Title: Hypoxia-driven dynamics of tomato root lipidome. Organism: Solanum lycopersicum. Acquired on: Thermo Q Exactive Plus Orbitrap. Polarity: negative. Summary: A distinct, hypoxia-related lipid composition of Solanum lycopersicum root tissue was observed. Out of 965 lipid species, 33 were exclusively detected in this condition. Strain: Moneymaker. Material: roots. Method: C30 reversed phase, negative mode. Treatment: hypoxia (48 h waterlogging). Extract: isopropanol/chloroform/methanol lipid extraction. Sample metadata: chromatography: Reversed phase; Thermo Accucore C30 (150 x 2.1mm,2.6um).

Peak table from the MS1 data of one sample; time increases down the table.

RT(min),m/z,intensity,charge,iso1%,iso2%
25.95,146.9648,1.3e5,-,-,-
25.95,260.9162,1.1e5,-,-,-
25.95,170.8323,9.3e4,-,-,-
25.95,243.9529,7.3e4,-,-,-
25.95,241.8562,7.1e4,-,-,-
25.95,329.9016,7.0e4,-,-,-
25.95,196.9211,6.8e4,-,-,-
25.98,195.0243,8.3e4,-,-,-
26.01,913.7140,3.6e5,1,65,21
26.04,901.7139,1.2e5,1,76,26
26.05,113.0228,2.1e5,-,-,-
26.06,335.8560,7.3e4,-,-,-
26.09,135.8935,8.4e4,-,-,-
26.11,117.9349,3.6e5,-,-,-
26.11,136.8904,2.4e5,-,-,-
26.11,145.0494,2.3e5,-,-,-
26.11,210.8483,2.1e5,-,-,-
26.11,206.8501,1.8e5,-,-,-
26.11,769.6716,1.4e5,1,61,19
26.11,214.8458,1.2e5,-,-,-
26.11,239.0594,9.6e4,-,-,-
26.13,214.8510,1.2e5,-,-,-
26.15,208.8482,1.5e5,-,-,-
26.17,212.8490,2.7e5,-,-,-
26.24,901.7137,6.8e4,1,53,27
26.25,695.6348,1.8e5,1,51,14
26.25,330.8569,7.6e4,-,-,-
26.26,116.9195,3.7e5,-,-,-
26.26,927.7297,2.5e5,1,69,21
26.26,209.8492,1.8e5,-,-,-
26.26,211.8501,9.9e4,-,-,-
26.27,103.0386,1.6e5,-,-,-
26.27,146.9223,1.1e5,-,-,-
26.29,112.9802,1.7e5,-,-,-
26.30,127.0387,7.1e4,-,-,-
26.31,113.0230,2.3e5,-,-,-
26.33,915.7294,3.4e5,1,66,21
26.34,783.6874,1.3e5,1,56,18
26.35,146.9221,1.0e5,-,-,-
26.35,239.0593,7.6e4,-,-,-
26.36,112.9453,2.0e5,-,-,-
26.37,116.9194,3.8e5,-,-,-
26.37,112.9804,2.0e5,-,-,-
26.39,117.9349,3.2e5,-,-,-
26.39,213.9101,1.6e5,1,14,-
26.39,334.8546,9.9e4,-,-,-
26.39,317.0057,6.7e4,-,-,-
26.41,116.9196,4.2e5,-,-,-
26.41,145.9224,3.5e5,-,-,-
26.41,811.7546,2.2e5,1,59,18
26.41,113.0240,1.8e5,-,-,-
26.41,112.9462,1.8e5,-,-,-
26.41,114.9884,1.4e5,-,-,-
26.41,336.8556,1.3e5,-,-,-
26.41,333.8558,1.0e5,-,-,-
26.43,210.9158,8.8e4,-,-,-
26.45,294.9502,2.3e5,1,15,-
26.45,280.8982,2.3e5,1,9,-
26.48,927.7297,2.2e5,1,71,22
26.52,289.8662,6.7e4,-,-,-
26.54,163.8392,2.0e5,-,-,-
26.54,165.8363,1.7e5,-,-,-
26.54,187.8880,1.5e5,-,-,-
26.54,146.9647,1.1e5,-,-,-
26.56,219.8781,5.3e5,-,-,-
26.56,216.8790,4.8e5,-,-,-
26.56,221.8783,2.8e5,-,-,-
26.56,224.8798,2.8e5,-,-,-
26.56,190.8875,2.2e5,-,-,-
26.56,239.0594,2.0e5,-,-,-
26.56,154.9725,1.7e5,-,-,-
26.56,162.8923,1.7e5,-,-,-
26.56,170.8323,1.4e5,-,-,-
26.56,188.8869,1.4e5,-,-,-
26.56,146.9224,1.4e5,-,-,-
26.56,184.8889,1.4e5,1,17,67
26.56,293.0491,1.3e5,-,-,-
26.56,159.8928,1.2e5,-,-,-
26.56,313.0785,1.2e5,-,-,-
26.56,160.8916,1.1e5,-,-,-
26.56,195.0243,1.1e5,-,-,-
26.56,264.9343,1.1e5,-,-,-
26.56,196.8782,9.9e4,-,-,-
26.56,190.8585,9.5e4,-,-,-
26.56,192.8896,9.1e4,-,-,-
26.56,189.8882,9.0e4,-,-,-
26.56,165.0399,8.9e4,-,-,-
26.56,129.9745,8.7e4,-,-,-
26.56,241.8562,8.7e4,-,-,-
26.56,168.8352,8.1e4,-,-,-
26.56,144.0266,7.7e4,-,-,-
26.56,193.8787,7.3e4,-,-,-
26.56,173.8681,7.0e4,-,-,-
26.56,292.8677,6.8e4,-,-,-
26.56,158.8921,6.7e4,-,-,-
26.62,112.9457,1.5e5,-,-,-
26.62,104.6402,7.3e4,-,-,-
26.64,113.0240,1.2e5,-,-,-
26.66,112.9803,1.6e5,-,-,-
26.68,915.7295,5.6e5,1,59,18
26.68,145.0494,2.2e5,-,-,-
26.73,136.8903,2.1e5,-,-,-
26.73,811.7185,8.2e4,1,50,18
26.75,929.7453,1.8e5,1,69,-
26.75,239.0593,1.1e5,-,-,-
26.75,313.0786,7.0e4,-,-,-
26.78,216.8790,2.6e5,-,-,-
26.78,184.8889,8.7e4,-,-,-
26.81,197.9624,6.2e5,-,-,-
26.81,222.8777,4.5e5,-,-,-
26.81,220.8769,2.8e5,-,-,-
26.81,219.8781,2.8e5,-,-,-
26.81,224.8798,1.9e5,-,-,-
26.81,218.8773,1.7e5,-,-,-
26.81,221.8782,1.7e5,-,-,-
26.81,280.8982,1.5e5,1,11,-
26.81,187.8879,9.8e4,-,-,-
26.81,165.8363,8.1e4,-,-,-
26.81,196.8781,7.3e4,-,-,-
26.81,163.8392,6.6e4,-,-,-
26.82,145.0494,2.5e5,-,-,-
26.82,190.8875,1.6e5,-,-,-
26.82,146.9648,1.4e5,-,-,-
26.82,146.9224,1.2e5,-,-,-
26.82,156.8937,7.2e4,-,-,-
26.82,154.9726,6.8e4,-,-,-
26.84,113.0226,2.2e5,-,-,-
26.84,209.8492,2.0e5,-,-,-
26.85,797.7029,1.7e5,1,71,-
26.89,112.9450,1.9e5,-,-,-
26.90,929.7452,2.5e5,1,60,19
26.92,100.9321,5.1e5,-,-,-
26.96,117.9349,3.1e5,-,-,-
26.96,258.9007,2.0e5,-,-,-
26.96,723.6661,1.4e5,1,39,16
26.96,118.9228,1.1e5,-,-,-
26.96,336.8555,1.1e5,1,22,48
26.96,200.8581,7.5e4,-,-,-
26.96,317.0057,7.2e4,-,-,-
26.96,330.8568,7.0e4,-,-,-
26.98,112.9459,1.9e5,-,-,-
26.98,112.9803,1.9e5,-,-,-
26.98,334.8546,8.9e4,-,-,-
26.98,333.8559,7.1e4,-,-,-
27.00,839.7859,3.2e5,1,66,17
27.00,112.9809,1.6e5,-,-,-
27.00,811.7188,1.0e5,1,33,-
27.02,113.0233,1.9e5,-,-,-
27.04,159.8928,8.6e4,-,-,-
27.04,160.8915,8.0e4,-,-,-
27.07,180.9721,5.4e5,1,3,-
27.07,222.8776,5.3e5,-,-,-
27.07,929.7450,3.8e5,1,60,16
27.07,220.8769,3.8e5,-,-,-
27.07,219.8781,3.4e5,-,-,-
27.07,216.8790,3.1e5,-,-,-
27.07,221.8782,2.4e5,-,-,-
27.07,218.8773,2.3e5,-,-,-
27.07,154.9725,2.1e5,-,-,-
27.07,224.8797,2.0e5,-,-,-
27.07,190.8875,1.6e5,-,-,-
27.07,239.0593,1.4e5,-,-,-
27.07,195.0242,1.4e5,-,-,-
27.07,170.8322,1.3e5,-,-,-
27.07,187.8879,1.2e5,-,-,-
27.07,146.9224,1.1e5,-,-,-
27.07,188.8869,1.1e5,-,-,-
27.07,196.8781,1.0e5,-,-,-
27.07,163.8392,1.0e5,-,-,-
27.07,165.8363,9.5e4,-,-,-
27.07,264.9343,9.5e4,-,-,-
27.07,184.8889,9.0e4,1,18,71
27.07,293.0490,8.6e4,-,-,-
27.07,129.9744,8.5e4,-,-,-
27.07,189.8881,8.4e4,-,-,-
27.07,241.8562,7.8e4,-,-,-
27.07,194.8774,7.6e4,-,-,-
27.07,168.8352,7.5e4,-,-,-
27.07,144.0266,7.4e4,-,-,-
27.07,165.0398,7.0e4,-,-,-
27.10,313.0785,9.2e4,-,-,-
27.20,100.9321,5.2e5,-,-,-
27.20,212.8490,3.1e5,-,-,-
27.20,210.8483,2.1e5,-,-,-
27.20,209.8492,2.0e5,-,-,-
27.20,112.9456,1.9e5,-,-,-
27.20,214.8509,1.3e5,-,-,-
27.20,214.8458,9.7e4,-,-,-
27.22,206.8501,1.9e5,-,-,-
27.22,211.8501,1.0e5,-,-,-
27.24,113.0231,1.9e5,-,-,-
27.24,239.0594,9.6e4,-,-,-
27.24,313.0786,7.8e4,-,-,-
27.25,112.9444,1.4e5,-,-,-
27.26,146.9224,8.1e4,-,-,-
27.27,154.9725,1.6e5,-,-,-
27.27,944.7641,1.5e5,-,-,-
27.27,195.0243,9.8e4,-,-,-
27.27,188.8870,7.6e4,-,-,-
27.29,290.8656,2.0e5,-,-,-
27.29,163.8392,7.1e4,-,-,-
27.31,113.9875,5.7e5,-,-,-
27.31,294.9502,2.7e5,1,14,-
27.31,280.8983,2.6e5,1,12,-
27.31,213.9101,1.8e5,1,11,-
27.31,288.8648,1.5e5,-,-,-
27.31,287.8660,1.4e5,-,-,-
27.31,284.8670,1.4e5,-,-,-
27.31,146.9647,1.3e5,-,-,-
27.31,289.8662,9.1e4,-,-,-
27.31,286.8653,9.0e4,-,-,-
27.31,292.8678,8.8e4,-,-,-
27.31,234.9235,7.8e4,-,-,-
27.31,190.8585,7.3e4,-,-,-
27.31,243.9528,7.1e4,-,-,-
27.32,100.9321,5.6e5,-,-,-
27.32,208.8481,1.4e5,-,-,-
27.32,180.8586,7.0e4,-,-,-
27.35,839.7498,1.0e5,1,57,-
27.36,113.0235,1.9e5,-,-,-
27.36,239.0594,8.7e4,-,-,-
27.37,107.7548,7.7e4,-,-,-
27.38,112.9808,1.4e5,-,-,-
27.43,943.7607,4.9e5,1,59,21
27.43,112.9461,1.4e5,-,-,-
27.45,825.7343,1.2e5,1,55,19
27.47,138.0184,1.6e5,-,-,-
27.48,112.9883,1.9e5,-,-,-
27.48,113.0227,1.9e5,-,-,-
27.52,117.9349,2.4e5,-,-,-
27.53,146.9647,1.0e5,-,-,-
27.57,146.9224,8.6e4,-,-,-
27.59,112.9460,1.6e5,-,-,-
27.59,239.0594,8.9e4,-,-,-
27.59,313.0786,7.5e4,-,-,-
27.61,957.7762,2.4e5,-,-,-
27.61,117.9349,2.0e5,-,-,-
27.61,839.7501,6.9e4,1,71,-
27.63,100.9321,5.3e5,-,-,-
27.63,867.8175,4.4e5,1,69,20
27.63,112.9799,2.1e5,-,-,-
27.63,112.9451,2.0e5,-,-,-
27.63,113.0221,1.8e5,-,-,-
27.67,280.8982,3.3e5,1,11,-
27.67,384.9352,1.5e5,-,-,-
27.71,249.9636,2.6e5,1,19,-
27.71,983.7920,2.3e5,1,70,24
27.71,112.9804,1.7e5,-,-,-
27.71,144.0266,6.8e4,-,-,-
27.73,264.9344,9.3e4,-,-,-
27.78,867.7808,1.2e5,1,61,21
27.84,113.0219,9.8e4,-,-,-
27.88,984.7954,9.9e4,-,-,-
27.92,100.9321,5.3e5,-,-,-
27.92,117.9349,2.6e5,-,-,-
27.95,811.7551,1.2e5,1,55,-
27.97,100.9321,5.5e5,-,-,-
27.97,116.9194,2.9e5,-,-,-
27.97,853.7654,7.8e4,1,63,-
27.99,112.9801,2.0e5,-,-,-
27.99,997.8080,1.6e5,1,66,17
28.00,113.0228,2.4e5,-,-,-
28.02,112.9442,1.4e5,-,-,-
28.03,971.7923,7.7e4,-,-,-
28.05,895.8489,5.2e5,1,64,23
28.08,100.9321,5.1e5,-,-,-
28.08,112.9454,2.0e5,-,-,-
28.08,985.8079,1.9e5,1,59,-
28.08,913.7649,7.9e4,1,65,-
28.20,879.7445,2.5e5,1,71,21
28.20,867.7808,7.9e4,1,58,-
28.32,100.9321,5.4e5,-,-,-
28.34,837.7706,1.7e5,1,56,-
28.34,131.0701,7.6e4,-,-,-
28.41,112.9803,2.0e5,-,-,-
28.41,113.0236,1.8e5,-,-,-
28.41,114.9884,1.5e5,-,-,-
28.44,116.9194,2.9e5,-,-,-
28.46,112.9447,1.9e5,-,-,-
28.46,158.9898,9.3e4,-,-,-
28.51,192.8895,8.2e4,-,-,-
28.53,220.8769,4.5e5,-,-,-
28.53,136.8904,4.4e5,-,-,-
28.53,280.8982,4.1e5,-,-,-
28.53,433.3686,4.1e5,1,31,5
28.53,216.8790,4.0e5,-,-,-
28.53,219.8781,3.9e5,-,-,-
28.53,241.8562,3.1e5,-,-,-
28.53,224.8798,3.1e5,-,-,-
28.53,213.9101,3.0e5,-,-,-
28.53,117.9349,2.9e5,-,-,-
28.53,258.9007,2.9e5,-,-,-
28.53,146.9647,2.8e5,-,-,-
28.53,317.0057,2.8e5,1,13,-
28.53,117.9272,2.6e5,-,-,-
28.53,218.8773,2.5e5,-,-,-
28.53,221.8783,2.4e5,-,-,-
28.53,196.8782,2.1e5,-,-,-
28.53,243.8533,2.1e5,-,-,-
28.53,163.8392,2.0e5,-,-,-
28.53,190.8875,2.0e5,-,-,-
28.53,234.9235,2.0e5,-,-,-
28.53,170.8323,2.0e5,-,-,-
28.53,334.8547,1.9e5,-,-,-
28.53,194.8774,1.7e5,-,-,-
28.53,150.8884,1.6e5,-,-,-
28.53,293.0491,1.6e5,-,-,-
28.53,330.8569,1.5e5,-,-,-
28.53,144.0266,1.5e5,-,-,-
28.53,162.8923,1.5e5,-,-,-
28.53,333.8559,1.4e5,-,-,-
28.53,135.8935,1.4e5,-,-,-
28.53,193.8786,1.4e5,-,-,-
28.53,190.8585,1.4e5,-,-,-
28.53,168.8352,1.3e5,-,-,-
28.53,285.0315,1.2e5,-,-,-
28.53,188.8870,1.2e5,-,-,-
28.53,184.8889,1.2e5,-,-,-
28.53,156.8937,1.2e5,-,-,-
28.53,187.8879,1.2e5,-,-,-
28.53,200.8581,1.1e5,-,-,-
28.53,160.8916,1.1e5,-,-,-
28.53,190.8794,1.1e5,-,-,-
28.53,170.9432,1.1e5,-,-,-
28.53,338.8576,1.1e5,-,-,-
28.53,335.8560,1.0e5,-,-,-
28.53,214.9086,1.0e5,-,-,-
28.53,192.8559,1.0e5,-,-,-
28.53,175.9803,9.7e4,-,-,-
28.53,198.8803,9.1e4,-,-,-
28.53,129.9744,8.8e4,-,-,-
28.53,268.8756,7.9e4,-,-,-
28.53,248.8492,7.9e4,-,-,-
28.53,179.8593,7.5e4,-,-,-
28.53,321.8696,7.3e4,-,-,-
28.53,246.8523,7.3e4,-,-,-
28.53,250.9645,7.3e4,-,-,-
28.53,192.8778,7.1e4,-,-,-
28.53,259.9007,7.1e4,-,-,-
28.53,195.8787,6.8e4,-,-,-
28.53,186.8871,6.8e4,-,-,-
28.53,189.8881,6.8e4,-,-,-
28.53,211.8456,6.7e4,-,-,-
28.56,319.8726,2.1e5,-,-,-
28.59,955.8119,1.4e5,1,61,21
28.59,113.0241,9.5e4,-,-,-
28.59,969.8284,8.3e4,-,-,-
28.67,180.9721,3.8e5,1,4,-
28.67,113.0228,2.4e5,-,-,-
28.67,264.9344,1.2e5,-,-,-
28.70,154.9725,3.4e5,-,-,-
28.70,195.0243,2.3e5,-,-,-
28.70,112.9804,1.9e5,-,-,-
28.72,112.9877,1.8e5,-,-,-
28.72,186.1127,7.2e4,-,-,-
28.74,112.9460,1.8e5,-,-,-
28.77,113.0236,1.7e5,-,-,-
28.77,865.8014,1.3e5,1,56,-
28.80,243.9528,1.3e5,-,-,-
28.82,793.7439,2.2e5,1,71,-
28.82,867.8168,2.0e5,1,65,-
28.82,165.8363,1.9e5,-,-,-
28.82,172.8292,8.9e4,-,-,-
28.85,983.8434,2.2e5,1,89,21
28.85,112.9802,1.9e5,-,-,-
28.88,113.0227,2.3e5,-,-,-
28.92,112.9800,1.9e5,-,-,-
28.92,103.0386,1.8e5,-,-,-
29.04,145.0494,2.3e5,-,-,-
29.04,112.9809,1.7e5,-,-,-
29.04,979.9061,1.3e5,1,97,33
29.06,113.0229,2.4e5,-,-,-
29.06,112.9881,1.9e5,-,-,-
29.09,100.9321,4.6e5,-,-,-
29.14,893.8331,4.4e5,1,64,19
29.16,348.8856,7.8e4,-,-,-
29.19,993.9224,1.1e5,1,87,-
29.21,821.7756,1.5e5,1,57,-
29.25,112.9447,1.8e5,-,-,-
29.25,849.8068,9.4e4,1,57,-
29.35,149.9357,7.5e4,-,-,-
29.45,911.8803,7.7e4,-,-,-
29.49,112.9448,1.8e5,-,-,-
29.51,868.8491,1.0e5,1,62,26
29.51,965.8152,9.8e4,-,-,-
29.56,849.8067,4.4e5,1,65,-
29.56,113.0232,2.2e5,-,-,-
29.63,145.0494,2.3e5,-,-,-
29.68,865.8381,4.1e5,1,67,21
29.72,146.9647,1.7e5,-,-,-
29.78,113.0232,2.2e5,-,-,-
29.78,112.9802,1.9e5,-,-,-
29.78,112.9462,1.5e5,-,-,-
29.78,128.0340,7.5e4,-,-,-
29.85,100.9321,4.7e5,-,-,-
29.85,113.0221,1.6e5,-,-,-
29.87,112.9450,1.9e5,-,-,-
29.87,179.8593,9.3e4,-,-,-
29.87,877.8376,7.8e4,-,-,-
29.89,112.9808,1.6e5,-,-,-
